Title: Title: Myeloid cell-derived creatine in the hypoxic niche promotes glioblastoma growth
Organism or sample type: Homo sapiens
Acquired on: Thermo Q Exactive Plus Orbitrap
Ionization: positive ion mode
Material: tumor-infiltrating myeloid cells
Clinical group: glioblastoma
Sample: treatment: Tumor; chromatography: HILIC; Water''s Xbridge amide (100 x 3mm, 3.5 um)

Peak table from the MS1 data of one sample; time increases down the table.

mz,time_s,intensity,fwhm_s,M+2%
176.8940,951,3.5e4,76,-
175.1440,951,3.2e4,12,-
170.0811,951,2.5e4,159,-
179.0636,951,2.3e4,88,-
265.2121,951,2.0e4,84,-
175.1077,951,2.0e4,18,-
146.0599,951,1.4e4,12,-
376.8572,951,1.2e4,18,-
133.0760,953,2.0e4,46,-
280.9494,953,1.9e4,30,-
392.8201,953,1.1e4,8,-
162.0761,955,2.3e4,80,-
189.1232,955,1.7e4,80,-
316.8365,955,1.4e4,18,-
118.1168,955,1.2e4,16,-
125.0248,957,1.5e4,18,-
87.0552,957,1.3e4,20,-
230.1499,957,1.3e4,8,-
176.1394,959,2.6e4,36,-
360.9544,961,1.7e4,14,-
324.0145,961,1.6e4,22,-
232.8546,961,1.5e4,30,-
134.1061,961,1.5e4,100,-
215.1577,961,1.3e4,24,-
745.0662,963,2.1e4,8,-
151.1229,963,1.9e4,110,-
248.1856,963,1.6e4,14,-
182.0773,963,1.3e4,14,-
744.7332,965,4.3e4,10,-
188.1647,965,1.1e4,18,-
837.4311,967,6.3e4,8,-
144.0478,967,2.1e4,102,-
437.0429,967,1.7e4,20,-
297.9153,967,1.7e4,20,-
198.8759,967,1.6e4,16,-
717.8631,969,2.2e5,10,-
200.2372,969,1.8e4,32,-
67.0292,969,1.6e4,12,-
310.1144,969,1.6e4,14,-
151.0616,969,1.5e4,12,-
163.0865,969,1.3e4,24,-
717.6127,971,1.4e5,8,-
321.1306,971,2.5e4,86,-
153.0658,971,1.8e4,48,-
129.0739,971,1.8e4,16,-
458.8479,971,1.4e4,32,-
77.0709,973,8.2e4,44,-
354.8636,973,3.0e4,36,-
379.9156,973,1.8e4,14,-
209.0782,973,1.7e4,34,-
319.9781,973,1.4e4,20,-
176.1393,975,1.9e4,10,-
123.9407,975,1.7e4,16,-
267.0476,975,1.7e4,18,-
126.0912,975,1.5e4,18,-
230.2113,975,1.3e4,30,-
344.3156,975,1.3e4,28,-
132.0967,977,2.5e4,151,-
95.0603,979,4.2e5,20,-
117.1134,979,2.3e5,158,-
316.9075,979,3.7e4,126,-
307.0624,979,1.9e4,28,-
87.0553,979,1.4e4,26,-
281.9389,979,1.3e4,16,-
145.1335,981,2.3e4,42,-
272.8729,981,1.8e4,14,-
276.2168,981,1.6e4,28,-
118.1226,981,1.6e4,28,-
266.1516,981,1.3e4,48,-
132.1071,983,2.3e4,52,-
183.1240,983,1.9e4,12,-
126.0215,983,1.6e4,52,-
150.1124,983,1.6e4,32,-
214.1800,983,1.6e4,54,-
118.0759,983,1.5e4,28,-
170.8543,983,1.5e4,16,-
181.0326,983,1.4e4,14,-
204.0535,983,1.2e4,24,-
83.0633,985,3.5e4,18,-
128.1069,985,2.2e4,213,-
208.0249,985,1.9e4,164,-
62.9819,985,1.9e4,18,-
138.9382,985,1.5e4,16,-
133.0317,987,1.5e4,30,-
146.9803,987,1.4e4,20,-
87.0998,987,1.3e4,14,-
433.2836,989,2.1e4,26,-
247.2401,989,1.6e4,34,-
372.3468,989,1.5e4,10,-
216.1958,989,1.1e4,24,-
229.1989,991,1.7e4,36,-
232.8545,991,1.6e4,52,-
252.8732,991,1.5e4,14,-
300.9334,993,5.4e4,241,-
185.0213,993,2.8e4,221,-
284.9596,993,2.3e4,157,-
294.9291,993,2.1e4,22,-
132.0848,993,2.0e4,16,-
362.9847,993,1.9e4,14,-
360.8711,993,1.8e4,46,-
180.1017,995,1.7e4,38,-
89.0709,997,3.5e4,60,-
123.9407,997,1.8e4,14,-
154.0974,997,1.7e4,48,-
288.2538,997,1.6e4,24,-
114.1106,997,1.5e4,14,-
209.0783,997,1.5e4,18,-
330.3362,997,1.5e4,14,-
627.1997,999,2.2e5,10,-
153.0657,999,2.0e4,44,-
150.1124,999,1.8e4,50,-
223.0092,999,1.4e4,24,-
138.0663,999,1.3e4,20,-
325.1604,1001,6.4e4,20,-
200.1110,1001,1.9e4,96,-
226.0477,1001,1.9e4,54,-
152.1281,1001,1.8e4,34,-
176.0917,1001,1.7e4,40,-
129.0739,1001,1.5e4,50,-
157.1699,1001,1.3e4,28,-
298.1869,1003,4.8e4,36,-
106.0498,1003,1.7e4,50,-
75.0998,1003,1.5e4,56,-
310.1145,1003,1.4e4,14,-
246.1813,1003,1.1e4,12,-
164.0819,1005,2.0e4,30,-
276.2167,1005,1.7e4,22,-
180.1130,1005,1.5e4,44,-
158.0963,1005,1.3e4,24,-
207.0282,1007,1.6e4,18,-
136.0645,1009,1.4e4,22,-
428.0365,1009,1.3e4,12,-
95.0603,1011,3.5e5,14,-
247.2401,1011,2.5e4,34,-
198.8758,1011,1.9e4,26,-
206.0826,1011,1.5e4,22,-
230.1498,1011,1.4e4,12,-
165.0581,1011,1.4e4,30,-
259.0601,1013,2.0e4,110,-
126.0215,1013,1.6e4,52,-
134.0712,1013,1.6e4,28,-
302.9314,1013,1.5e4,22,-
379.9156,1013,1.3e4,12,-
272.2332,1015,2.1e4,82,-
290.2689,1015,1.5e4,16,-
244.0331,1015,1.5e4,16,-
252.8733,1015,1.3e4,12,-
133.0859,1015,1.3e4,36,-
77.0709,1017,8.8e4,20,-
358.0296,1017,6.3e4,128,-
162.0759,1017,1.6e4,32,-
175.1078,1017,1.6e4,46,-
124.0393,1017,1.4e4,28,-
260.0106,1019,2.1e4,22,-
357.9340,1019,1.9e4,32,-
341.2178,1019,1.8e4,38,-
209.0782,1021,1.8e4,20,-
214.1800,1021,1.7e4,36,-
282.0222,1021,1.6e4,40,-
92.0595,1021,1.3e4,24,-
345.2307,1023,2.0e4,14,-
223.0020,1023,1.5e4,16,-
117.1134,1025,2.1e5,44,-
112.0757,1025,2.0e4,48,-
212.8390,1025,1.9e4,48,-
114.1107,1025,1.8e4,20,-
216.1595,1027,1.7e4,28,-
100.0392,1027,1.7e4,30,-
420.3184,1027,1.3e4,16,-
83.0629,1029,4.0e4,10,-
389.2571,1029,1.7e4,22,-
208.0811,1029,1.7e4,70,-
166.0478,1029,1.4e4,26,-
414.3212,1029,1.3e4,26,-
193.1546,1031,1.2e5,18,-
360.9546,1031,2.0e4,64,-
204.0866,1031,1.8e4,70,-
130.0974,1031,1.7e4,18,-
341.0029,1033,2.9e4,116,-
164.0668,1033,2.5e4,78,-
125.0247,1033,1.8e4,30,-
306.2637,1033,1.8e4,98,-
182.0774,1033,1.4e4,14,-
206.0552,1035,1.7e4,12,-
171.0762,1035,1.6e4,12,-
229.1991,1037,1.8e4,38,-
164.0818,1037,1.5e4,44,-
710.0759,1039,1.7e5,8,-
621.3172,1039,6.1e4,8,-
422.1949,1039,5.3e4,12,-
301.1868,1039,2.2e4,32,-
152.1281,1039,2.0e4,14,-
248.1855,1039,2.0e4,30,-
280.2117,1039,2.0e4,22,-
345.2308,1039,1.8e4,20,-
226.0479,1039,1.8e4,34,-
230.2113,1039,1.5e4,28,-
82.0417,1039,1.1e4,12,-
710.2188,1041,2.0e5,8,-
828.0873,1041,1.8e5,8,-
709.9329,1041,1.8e5,10,-
827.9199,1041,1.6e5,10,-
709.7895,1041,1.5e5,8,-
710.3619,1041,9.5e4,12,-
218.1862,1041,5.8e4,24,-
709.6453,1041,4.6e4,10,-
112.0756,1041,1.8e4,36,-
142.1227,1041,1.6e4,30,-
392.8201,1041,1.2e4,20,-
487.2131,1043,1.0e5,16,-
710.5059,1043,4.7e4,10,-
132.0768,1043,3.7e4,10,-
151.0615,1043,1.7e4,78,-
328.1966,1043,1.7e4,12,-
175.1078,1043,1.6e4,10,-
252.8731,1043,1.5e4,14,-
262.9067,1043,1.2e4,16,-
291.6398,1043,1.1e4,30,-
207.0809,1045,5.0e4,72,-
196.9523,1045,1.9e4,66,-
144.0477,1045,1.7e4,48,-
508.0025,1047,1.4e4,22,-
376.8451,1049,2.1e4,40,-
376.2584,1049,1.9e4,66,-
168.1131,1049,1.3e4,12,-
96.9277,1049,1.2e4,16,-
266.1516,1051,1.7e4,50,-
288.2537,1051,1.6e4,42,-
304.1749,1051,1.2e4,16,-
106.0501,1053,1.7e4,56,-
162.0760,1053,1.6e4,58,-
182.0775,1053,1.4e4,10,-
105.0739,1053,1.3e4,48,-
222.1125,1053,1.1e4,20,-
127.1229,1055,2.2e4,92,-
180.1018,1055,2.1e4,84,-
400.9406,1055,1.7e4,80,-
420.3181,1055,1.4e4,20,-
181.0326,1055,1.3e4,10,-
95.0603,1057,3.7e5,40,-
153.0656,1057,2.3e4,42,-
263.9791,1057,1.8e4,12,-
363.0354,1057,1.6e4,12,-
244.0332,1057,1.4e4,16,-
134.0712,1057,1.3e4,40,-
286.2375,1057,1.2e4,28,-
185.0767,1057,1.2e4,12,-
260.0108,1059,1.8e4,44,-
232.8545,1059,1.5e4,66,-
213.1525,1061,1.4e4,30,-
282.0221,1061,1.3e4,36,-
75.0916,1061,1.2e4,16,-
89.0709,1065,3.8e4,64,-
152.8881,1065,2.0e4,50,-
126.0913,1065,1.8e4,56,-
285.0096,1065,1.8e4,116,-
180.1130,1065,1.7e4,22,-
202.1437,1065,1.6e4,10,-
252.8733,1065,1.5e4,16,-
95.0603,1067,3.4e5,14,-
176.0917,1067,1.6e4,50,-
175.1078,1067,1.5e4,20,-
307.0623,1067,1.5e4,52,-
161.0919,1069,1.7e4,72,-
182.0773,1069,1.5e4,18,-
79.9911,1069,1.4e4,10,-
279.9528,1069,1.3e4,28,-
186.9953,1071,2.1e4,36,-
133.0317,1071,1.9e4,26,-
215.1576,1071,1.8e4,12,-
200.1109,1071,1.7e4,10,-
129.0739,1071,1.7e4,22,-
133.0974,1071,1.6e4,26,-
228.0725,1071,1.6e4,14,-
142.1226,1071,1.6e4,18,-
174.1488,1071,1.5e4,32,-
190.1436,1071,1.4e4,16,-
117.1134,1073,2.1e5,32,-
264.9756,1073,2.7e4,155,-
132.1071,1073,2.1e4,28,-
280.2117,1073,2.0e4,56,-
134.1063,1073,2.0e4,40,-
160.1161,1073,1.9e4,44,-
86.0712,1073,1.7e4,68,-
116.0748,1073,1.5e4,34,-
245.0424,1073,1.4e4,52,-
101.1154,1073,1.3e4,16,-
372.3468,1073,1.3e4,12,-
153.0654,1075,1.9e4,10,-
345.2309,1075,1.9e4,32,-
266.1517,1075,1.8e4,42,-
160.1807,1075,1.7e4,88,-
204.0866,1075,1.5e4,48,-
596.4366,1075,1.4e4,20,-
150.1124,1075,1.3e4,12,-
113.1073,1077,1.9e5,177,-
171.0763,1077,1.9e4,34,-
196.9522,1077,1.7e4,8,-
146.0599,1077,1.6e4,30,-
124.0393,1077,1.5e4,22,-
264.2167,1077,1.4e4,14,-
242.0984,1077,1.3e4,20,-
183.1239,1079,1.6e4,18,-
246.1812,1081,1.3e4,18,-
229.1992,1083,2.0e4,16,-
314.2687,1083,1.2e4,24,-
124.0238,1085,7.1e4,28,-
133.0760,1085,1.9e4,26,-
152.1281,1085,1.8e4,56,-
214.1801,1085,1.7e4,52,-
180.1129,1085,1.3e4,30,-
146.0187,1087,6.1e4,8,-
82.0417,1087,1.7e4,42,-
338.1738,1087,1.7e4,54,-
245.2465,1087,1.4e4,18,-
130.0974,1087,1.4e4,40,-
502.3735,1089,1.8e4,44,-
82.0262,1089,1.4e4,16,-
207.1127,1089,1.3e4,14,-
178.8734,1089,1.2e4,16,-
263.9790,1091,1.9e4,38,-
209.0782,1091,1.7e4,16,-
133.0317,1091,1.5e4,12,-
596.4359,1091,1.2e4,12,-
158.1505,1093,1.4e4,18,-
77.0709,1095,9.9e4,26,-
83.0576,1095,4.7e4,58,-
184.0653,1095,2.1e4,12,-
198.1276,1095,1.8e4,34,-
218.1750,1095,1.7e4,14,-
115.0946,1095,1.7e4,30,-
216.1957,1095,1.6e4,20,-
437.0428,1095,1.5e4,22,-
208.0811,1097,1.7e4,30,-
112.0869,1097,1.4e4,24,-
126.0743,1097,1.3e4,22,-
131.0702,1097,1.1e4,12,-
314.2803,1099,1.2e4,18,-
75.0917,1099,1.1e4,8,-
124.0238,1101,6.2e4,22,-
207.0810,1101,3.9e4,24,-
153.0656,1101,1.7e4,36,-
252.8732,1101,1.3e4,26,-
143.1178,1103,1.8e4,70,-
153.1385,1103,1.5e4,22,-
195.9683,1107,1.1e4,18,-
189.0522,1107,1.1e4,20,-
83.0401,1109,1.1e4,20,-
89.0707,1111,3.1e4,10,-
142.1226,1111,2.0e4,22,-
228.0728,1111,1.3e4,28,-
218.9842,1113,1.6e4,12,-
213.1526,1115,1.6e4,32,-
124.0393,1115,1.3e4,24,-
83.0514,1115,1.2e4,26,-
264.2168,1117,1.9e4,28,-
171.1320,1117,1.6e4,18,-
106.0393,1117,1.3e4,28,-
303.2470,1119,1.5e4,16,-
118.1168,1119,1.4e4,16,-
245.1147,1119,1.3e4,20,-
202.1437,1119,1.3e4,32,-
79.0416,1119,1.2e4,16,-
83.0638,1121,2.5e4,14,-
130.1056,1121,1.4e4,16,-
211.1075,1121,1.2e4,12,-
132.0848,1123,1.9e4,60,-
162.0761,1123,1.9e4,26,-
182.0811,1123,1.8e4,20,-
112.0756,1125,1.9e4,50,-
209.0781,1125,1.3e4,14,-
95.0603,1127,4.7e5,60,-
365.1565,1127,9.5e3,10,-
147.9980,1129,1.4e4,12,-
77.0709,1133,1.3e5,40,-
